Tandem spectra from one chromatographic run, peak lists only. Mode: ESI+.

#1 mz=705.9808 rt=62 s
644.011:100 705.983:76 602.017:43 645.019:25 602.064:13 566.740:13 603.035:9 640.006:8 660.897:8 617.961:8

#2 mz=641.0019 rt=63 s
602.029:100 582.032:43 339.993:26 622.043:15 540.002:15 603.023:14 602.158:11 330.007:11 531.965:10 393.966:10

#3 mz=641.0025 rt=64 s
602.025:100 641.005:46 603.032:27 540.011:21 174.875:13 435.963:13 541.013:12 395.979:10 310.994:10 376.869:10

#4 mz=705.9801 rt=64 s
705.981:100 644.024:64 602.019:54 623.014:14 685.968:14 486.955:13 583.016:12 270.004:12 449.866:11 622.035:11

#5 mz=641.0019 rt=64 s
602.023:100 603.039:28 641.001:27 582.010:17 413.259:15 541.259:14 604.964:14 540.002:11 288.925:11 518.004:10

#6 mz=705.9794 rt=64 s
644.007:100 602.025:95 644.989:46 243.985:21 351.919:21 622.084:20 603.043:19 686.021:18 158.964:18 476.729:17

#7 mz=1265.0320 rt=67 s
644.011:100 645.010:21 522.637:10 644.175:10 227.965:9 643.928:8 898.742:7 462.807:6 371.125:6 1038.795:6

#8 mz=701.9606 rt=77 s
644.008:100 582.009:13 582.133:12 350.860:12 602.022:11 684.001:11 695.949:10 685.974:7 657.976:6 593.032:6

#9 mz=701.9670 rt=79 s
644.012:100 602.023:52 645.005:25 685.955:21 441.967:13 573.951:13 644.176:10 622.031:10 582.012:10 438.923:8

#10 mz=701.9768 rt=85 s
644.011:100 622.032:17 643.943:14 626.173:13 158.013:12 537.250:12 293.204:12 533.808:11 424.881:10 581.752:10

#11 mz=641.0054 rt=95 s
602.017:100 601.961:44 603.031:34 640.996:28 582.019:25 486.907:20 384.090:16 622.048:15 599.028:14 540.050:13

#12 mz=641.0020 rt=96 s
602.017:100 393.997:23 603.012:22 640.995:20 522.031:19 321.001:17 519.016:17 456.003:16 631.027:15 557.985:14

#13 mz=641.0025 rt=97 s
602.023:100 603.019:20 338.989:17 358.016:10 496.881:9 640.998:9 504.703:8 299.320:7 372.968:7 589.097:7

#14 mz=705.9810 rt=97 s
705.985:100 645.015:57 602.025:48 644.012:47 685.990:27 549.709:22 603.043:19 602.919:18 622.046:15 691.021:15

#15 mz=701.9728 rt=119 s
644.009:100 132.966:20 645.010:14 685.972:13 665.979:13 582.018:12 524.823:12 198.937:10 594.855:9 508.969:9

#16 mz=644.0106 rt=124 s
644.011:100 602.015:95 582.017:35 603.014:28 478.973:20 639.978:17 619.966:16 539.999:16 167.941:15 341.245:15

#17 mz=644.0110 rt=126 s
644.007:100 602.029:51 603.039:14 639.979:13 370.910:13 637.982:12 582.009:10 584.021:10 280.979:10 477.994:9

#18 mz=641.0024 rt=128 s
602.020:100 641.008:21 603.052:17 601.954:10 430.745:8 582.009:8 444.308:7 369.897:7 371.956:7 353.960:7

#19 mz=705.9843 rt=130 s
705.980:100 644.011:95 602.025:89 645.002:23 644.130:20 622.027:18 582.117:14 686.952:14 591.971:13 601.178:13

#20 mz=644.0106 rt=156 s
644.012:100 602.028:81 582.013:31 290.992:19 540.005:18 603.032:16 292.940:12 269.933:12 455.983:11 640.974:11

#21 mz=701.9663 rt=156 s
644.013:100 602.025:22 583.839:13 608.796:12 321.244:11 137.000:11 144.001:11 498.006:9 622.048:8 262.938:8

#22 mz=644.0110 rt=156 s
602.018:100 644.013:47 603.027:15 639.966:12 455.979:12 520.019:11 620.105:9 168.000:8 519.975:8 191.959:7

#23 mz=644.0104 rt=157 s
644.007:100 602.017:49 603.012:15 228.981:11 619.987:11 517.985:10 562.013:9 598.951:8 620.944:8 359.042:8

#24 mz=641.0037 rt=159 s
602.029:100 640.996:24 603.017:19 540.018:12 319.020:10 421.056:10 158.058:9 240.774:8 342.904:8 562.051:7

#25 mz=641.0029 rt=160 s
602.023:100 641.001:19 603.018:14 562.009:10 454.834:8 519.016:7 458.989:6 617.981:6 326.266:6 485.819:6

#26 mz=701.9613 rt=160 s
644.006:100 564.081:17 602.023:16 179.032:14 695.963:12 603.049:12 644.997:12 657.927:12 645.031:11 692.946:11

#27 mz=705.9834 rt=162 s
644.011:100 705.990:71 602.025:48 685.987:20 622.027:18 516.981:14 518.010:14 582.035:13 288.945:13 323.204:12

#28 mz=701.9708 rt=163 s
644.007:100 602.033:39 601.987:13 507.049:9 472.860:9 483.226:9 475.920:9 558.985:7 522.055:7 300.050:7

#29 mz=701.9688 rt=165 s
644.009:100 602.021:60 645.005:25 462.991:17 680.017:16 370.014:15 622.028:15 498.000:15 331.001:14 352.938:14

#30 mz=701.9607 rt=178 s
644.016:100 582.023:19 281.130:17 655.086:16 472.963:15 599.974:15 361.010:14 595.175:13 258.842:13 337.184:11

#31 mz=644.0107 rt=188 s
602.019:100 644.014:94 582.018:27 603.025:22 619.948:17 599.973:13 490.017:13 540.003:12 328.995:12 238.985:12

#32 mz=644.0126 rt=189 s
602.018:100 644.009:41 455.972:19 582.030:15 456.957:14 534.128:13 487.118:12 631.000:11 623.046:11 638.011:10

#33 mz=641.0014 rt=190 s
602.026:100 603.025:23 641.011:12 582.034:11 619.970:11 604.041:10 601.938:10 518.013:9 540.013:7 298.992:7

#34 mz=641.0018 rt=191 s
602.018:100 641.002:29 603.030:16 540.001:12 622.017:8 271.172:7 619.961:6 320.014:6 556.159:5 259.060:5

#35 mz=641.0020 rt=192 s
602.021:100 540.010:10 640.996:10 582.010:10 125.989:8 603.027:7 310.994:6 543.877:6 562.026:6 578.917:6

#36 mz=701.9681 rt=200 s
644.008:100 622.043:22 563.937:12 548.807:10 434.936:10 128.954:9 480.776:9 496.736:9 645.021:8 619.969:6

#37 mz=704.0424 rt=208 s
644.007:100 645.009:45 561.997:35 582.042:31 602.035:29 697.976:15 518.013:14 457.860:14 446.962:14 355.984:14

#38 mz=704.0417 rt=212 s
644.010:100 602.012:24 345.991:17 288.917:15 645.014:11 582.031:10 644.243:10 622.036:9 542.013:9 300.904:8

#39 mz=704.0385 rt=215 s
644.027:100 602.028:29 345.057:14 397.838:13 360.979:12 548.725:11 686.971:10 360.896:10 503.844:10 358.825:9

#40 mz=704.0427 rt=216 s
644.009:100 644.998:15 674.705:13 548.960:10 600.931:10 517.982:10 602.023:10 372.876:9 314.926:9 693.908:8

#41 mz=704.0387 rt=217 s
644.012:100 602.021:26 603.025:21 645.001:13 486.729:12 687.018:11 158.042:9 238.868:9 561.972:9 354.113:8

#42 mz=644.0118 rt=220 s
602.027:100 644.014:43 603.030:23 582.028:19 619.967:13 639.967:12 155.007:10 330.963:9 393.965:9 351.968:9

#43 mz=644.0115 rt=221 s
644.010:100 602.022:56 582.015:34 538.006:15 540.022:12 250.899:12 510.159:12 605.161:11 362.830:11 637.962:10

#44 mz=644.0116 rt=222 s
644.012:100 602.030:87 470.842:14 538.025:14 639.971:13 129.106:12 518.002:12 606.337:12 416.738:12 566.088:11

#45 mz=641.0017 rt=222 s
602.052:100 602.016:94 601.968:63 604.032:28 120.057:24 603.062:23 601.827:21 599.959:19 120.988:19 332.862:18

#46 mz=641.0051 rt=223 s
602.011:100 603.013:32 641.003:31 333.927:26 299.986:25 292.995:17 475.997:16 602.094:15 358.166:15 582.024:15

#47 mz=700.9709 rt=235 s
644.015:100 155.031:19 518.992:17 666.291:14 698.413:14 394.856:12 188.911:12 682.939:11 322.841:11 583.979:11

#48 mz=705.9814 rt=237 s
644.009:100 705.982:38 280.859:17 602.026:14 194.899:14 509.956:13 341.036:12 522.715:12 535.934:10 645.992:9

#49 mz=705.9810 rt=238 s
644.013:100 602.015:52 645.018:34 179.019:21 622.048:16 529.107:16 578.915:15 538.990:14 487.103:14 267.933:13

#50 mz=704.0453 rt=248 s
644.014:100 292.921:16 562.047:16 267.020:15 644.978:13 666.056:12 528.908:12 685.951:12 647.032:12 598.611:11

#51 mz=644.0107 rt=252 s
602.028:100 644.018:96 530.921:25 310.015:21 331.841:18 601.915:18 253.073:16 246.003:15 250.981:15 371.969:15

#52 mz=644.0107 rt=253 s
644.012:100 602.030:89 520.004:19 455.988:16 299.977:15 547.833:15 561.998:14 235.880:14 352.036:14 318.880:14

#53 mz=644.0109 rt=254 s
644.014:100 602.030:91 518.006:35 603.029:31 639.976:26 455.993:20 319.836:19 337.999:19 540.021:19 519.003:18

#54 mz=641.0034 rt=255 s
602.025:100 603.024:18 126.068:9 582.026:9 641.007:8 441.990:7 540.015:7 394.046:7 236.938:6 346.821:6

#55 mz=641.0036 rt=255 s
602.026:100 641.005:34 318.994:15 582.024:15 226.824:13 319.121:12 139.994:12 439.877:11 308.992:11 602.145:10

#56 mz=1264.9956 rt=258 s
644.013:100 644.971:18 966.031:11 578.032:10 908.581:9 1050.461:9 120.976:8 802.806:8 934.803:8 1119.065:8

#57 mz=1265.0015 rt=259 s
644.004:100 644.997:34 643.936:26 182.050:16 594.699:15 1192.051:14 1014.949:12 747.023:11 1263.409:11 705.982:11

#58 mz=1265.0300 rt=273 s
644.011:100 859.285:21 604.546:20 645.035:19 875.582:17 1150.224:17 642.974:16 662.990:15 379.872:15 594.772:13

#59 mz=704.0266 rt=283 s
644.012:100 644.055:56 644.144:13 324.862:12 522.789:12 645.022:11 574.824:11 582.039:10 284.108:10 677.035:9

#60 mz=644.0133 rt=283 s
644.007:100 602.041:38 204.884:20 322.013:19 639.922:18 541.987:18 603.026:17 479.048:16 294.965:16 362.730:15

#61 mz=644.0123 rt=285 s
602.022:100 644.015:57 639.948:21 603.047:18 581.991:18 557.946:17 639.992:16 620.103:15 142.949:14 538.007:14

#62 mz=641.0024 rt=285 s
602.027:100 603.025:24 433.132:11 518.027:9 168.863:9 435.009:8 582.001:8 465.699:8 538.020:7 400.780:7

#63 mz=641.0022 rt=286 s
602.026:100 603.020:27 602.954:18 115.076:14 270.001:13 471.765:12 483.743:12 178.886:12 214.917:11 498.002:11

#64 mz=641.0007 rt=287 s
602.009:100 582.003:20 581.066:18 285.161:18 476.927:17 489.979:14 463.701:13 287.130:13 601.885:12 332.989:12

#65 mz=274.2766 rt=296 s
274.278:100 256.265:24 106.089:7 230.252:3 257.279:3 213.243:3 229.777:2 102.088:2 107.079:2 115.958:2

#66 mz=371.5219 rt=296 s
289.973:100 290.994:89 153.138:71 299.005:68 310.972:63 147.005:51 291.897:51 270.975:47 293.255:47 300.968:46

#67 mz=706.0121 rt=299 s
643.984:100 571.365:16 402.268:16 602.059:14 601.896:12 448.930:12 584.091:10 644.053:10 581.821:10 581.995:10

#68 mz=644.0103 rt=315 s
602.026:100 540.013:24 379.226:23 562.022:22 602.942:22 373.973:20 125.009:17 602.998:16 540.973:14 579.119:14

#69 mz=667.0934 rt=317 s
622.058:100 622.009:97 623.055:24 622.998:19 540.039:8 539.984:8 622.913:5 624.027:5 557.984:4 270.949:4

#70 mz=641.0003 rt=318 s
602.016:100 185.090:18 446.892:17 603.019:16 512.938:16 479.157:13 604.011:13 455.816:13 469.853:13 580.937:13

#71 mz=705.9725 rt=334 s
644.019:100 645.010:19 649.013:11 644.929:10 141.968:8 620.444:8 508.520:8 639.008:8 658.058:8 331.212:8

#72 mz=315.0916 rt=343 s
225.046:100 227.027:29 207.029:23 281.049:22 226.040:17 271.209:13 299.066:11 209.036:11 211.012:10 283.035:10

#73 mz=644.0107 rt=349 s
644.012:100 602.023:78 421.786:20 601.981:19 603.038:17 300.011:14 183.983:14 298.983:12 372.976:12 241.973:12

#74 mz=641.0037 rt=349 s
602.016:100 292.961:11 103.087:10 521.986:10 603.038:10 537.086:9 204.969:9 560.990:9 205.006:8 523.268:8

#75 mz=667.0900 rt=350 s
622.028:100 623.032:17 540.015:11 477.987:3

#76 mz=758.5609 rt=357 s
184.073:100 713.984:13 186.013:13 575.498:12 644.008:10 601.905:10 576.493:10 447.249:9 655.075:9 750.898:9

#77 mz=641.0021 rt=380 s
602.026:100 541.719:26 286.935:25 619.982:24 280.843:23 476.955:23 490.218:22 603.023:22 483.045:21 627.016:21

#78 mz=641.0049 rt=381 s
602.017:100 397.048:27 321.020:22 579.566:21 540.990:20 323.245:19 504.760:18 330.860:16 582.047:16 440.969:16

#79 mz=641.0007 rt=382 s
602.022:100 619.961:30 522.961:24 258.851:24 538.009:23 539.890:22 546.721:21 192.849:21 406.896:21 351.149:20

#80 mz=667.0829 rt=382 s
622.029:100 540.001:11 623.031:10 477.978:4 558.021:3 289.784:3 476.001:2 641.018:2

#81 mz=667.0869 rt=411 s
622.031:100 623.032:21 540.018:12 393.976:4 476.000:4 366.998:3 261.012:3 477.991:3 360.004:3 305.015:2

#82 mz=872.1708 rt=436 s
872.160:100 257.135:19 589.760:16 374.211:16 249.153:15 369.122:13 283.030:13 392.109:12 564.708:12 479.543:11

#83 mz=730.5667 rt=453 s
184.074:100 185.075:13 589.548:12 426.659:9 171.061:9 589.356:9 121.108:8 423.276:7 587.471:7 386.272:7

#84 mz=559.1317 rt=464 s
559.133:100 357.070:12 301.065:10 227.043:9 284.056:6 358.071:6 285.008:5 355.072:5 434.285:5 226.066:5

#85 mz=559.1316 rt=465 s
559.130:100 223.061:11 357.067:10 225.060:9 287.009:9 356.070:6 301.057:6 227.040:5 226.045:5 299.060:5

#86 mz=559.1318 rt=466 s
559.128:100 357.066:16 225.041:9 225.059:6 207.028:6 268.998:6 301.064:5 355.075:5 356.076:5 223.060:5

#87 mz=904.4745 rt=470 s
305.982:100 904.481:86 306.978:21 206.056:15 234.094:14 308.034:14 184.894:13 239.246:12 423.123:12 347.227:12

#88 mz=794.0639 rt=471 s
184.074:100 146.982:34 745.463:31 747.486:25 599.515:20 782.572:16 578.514:16 784.564:13 577.530:12 783.566:12

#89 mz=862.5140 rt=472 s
804.549:100 745.480:54 805.546:39 621.486:26 599.511:25 263.235:16 98.102:15 601.527:14 622.492:13 623.491:13

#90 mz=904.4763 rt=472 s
305.981:100 904.472:31 306.986:22 804.561:20 303.985:16 548.156:10 146.981:10 263.235:8 224.056:8 325.997:8

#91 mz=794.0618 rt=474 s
184.075:100 783.564:15 577.521:13 745.489:13 782.548:10 578.523:9 599.501:8 600.508:7 747.483:7 746.483:7

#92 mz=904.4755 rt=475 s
305.980:100 306.980:43 904.476:35 303.980:20 635.462:20 636.450:11 720.698:11 759.421:10 302.705:10 267.268:9

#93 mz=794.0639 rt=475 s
184.072:100 146.982:35 782.569:32 621.490:20 599.499:19 783.577:15 745.492:7 623.492:6 577.522:6 781.543:6

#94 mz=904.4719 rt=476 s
305.982:100 904.478:23 306.987:19 146.983:12 104.108:11 621.500:8 257.954:6 304.008:6 290.018:6 136.059:6

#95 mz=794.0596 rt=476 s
184.073:100 782.566:18 146.981:17 599.505:12 746.489:11 745.480:11 185.079:8 578.513:8 621.485:7 623.497:7

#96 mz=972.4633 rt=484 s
804.557:100 805.545:50 621.487:45 146.982:30 745.473:29 623.538:24 806.527:22 502.340:18 617.120:18 504.344:17

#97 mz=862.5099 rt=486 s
804.556:100 805.555:63 746.482:47 621.472:37 599.499:34 98.989:25 601.516:25 622.489:25 745.494:25 805.468:23

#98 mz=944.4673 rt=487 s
804.556:100 746.500:27 184.076:23 805.547:21 623.505:18 745.468:18 270.242:17 146.978:16 367.929:15 575.514:15

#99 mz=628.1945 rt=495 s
355.066:100 223.064:68 299.064:53 281.054:43 225.044:41 266.999:37 285.012:35 356.065:32 359.033:20 341.018:17

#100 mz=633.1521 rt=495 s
633.146:100 357.065:16 356.070:13 223.061:9 301.064:8 225.049:7 361.033:6 224.068:6 285.001:5 282.054:5

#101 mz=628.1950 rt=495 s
355.070:100 223.064:65 299.063:57 285.012:53 225.044:36 267.001:26 359.027:26 356.070:25 281.055:25 357.067:22

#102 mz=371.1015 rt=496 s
285.009:100 266.985:55 299.060:53 268.990:35 267.010:33 286.008:29 281.063:27 149.047:17 151.045:17 287.003:16

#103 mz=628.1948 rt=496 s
355.070:100 223.066:59 299.061:45 281.052:38 285.008:35 356.073:28 359.031:22 266.999:20 341.020:18 357.067:17

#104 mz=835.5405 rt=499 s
575.511:100 576.505:36 105.078:24 761.371:22 145.098:19 802.399:18 234.908:17 491.139:17 151.159:17 285.947:16

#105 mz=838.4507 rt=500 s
575.504:100 576.502:48 236.027:42 503.122:27 490.140:24 820.425:24 475.139:23 601.525:21 564.187:20 151.147:20

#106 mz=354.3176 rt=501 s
184.074:100 101.042:29 113.074:26 143.015:21 111.068:18 111.120:17 331.302:17 293.296:17 161.127:16 257.123:16

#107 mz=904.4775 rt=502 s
305.981:100 904.476:36 306.982:22 284.000:9 599.506:8 104.108:7 760.464:5 289.984:5 303.989:5 717.446:4

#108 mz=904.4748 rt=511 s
305.977:100 904.479:38 306.979:30 104.106:10 184.070:9 307.974:9 601.501:9 802.542:9 146.984:8 303.972:8

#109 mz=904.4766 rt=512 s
305.979:100 904.468:31 306.979:24 303.983:7 635.463:6 104.107:6 289.987:5 759.468:5 598.491:5 575.505:5

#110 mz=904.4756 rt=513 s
305.979:100 904.483:29 306.980:8 303.992:7 246.907:6 599.504:6 739.504:5 505.101:5 597.481:5 717.459:5

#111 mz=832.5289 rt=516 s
575.497:100 576.507:28 126.088:12 204.922:10 656.196:10 338.286:9 577.504:9 152.151:8 142.057:8 313.264:8

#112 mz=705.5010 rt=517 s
184.073:100 705.496:37 579.355:20 580.373:16 453.216:14 327.076:13 561.500:8 328.080:8 168.138:6 233.176:6

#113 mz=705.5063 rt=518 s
184.076:100 705.510:32 579.359:28 327.083:18 563.490:12 273.203:11 328.099:10 453.218:10 564.502:9 561.481:9

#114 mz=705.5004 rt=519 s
184.076:100 579.351:37 705.506:31 453.218:26 327.079:23 563.502:14 185.079:11 405.307:9 581.336:8 155.111:8

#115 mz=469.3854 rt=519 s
469.388:100 466.445:13 357.819:13 422.340:11 167.881:10 229.142:8 365.172:4

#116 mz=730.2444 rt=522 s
184.073:100 589.551:38 590.567:23 727.467:20 341.022:12 575.502:12 285.013:12 355.069:11 431.094:11 137.131:10

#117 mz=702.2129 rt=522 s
355.071:100 356.069:40 299.063:40 223.065:37 359.029:35 281.053:31 285.009:28 341.019:24 357.066:23 371.104:21

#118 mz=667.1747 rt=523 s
341.019:100 359.027:93 225.043:52 149.044:46 299.066:44 239.097:43 221.088:38 285.014:36 360.032:35 266.998:34

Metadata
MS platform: maXis
Method: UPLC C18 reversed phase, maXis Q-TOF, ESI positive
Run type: blank
Title: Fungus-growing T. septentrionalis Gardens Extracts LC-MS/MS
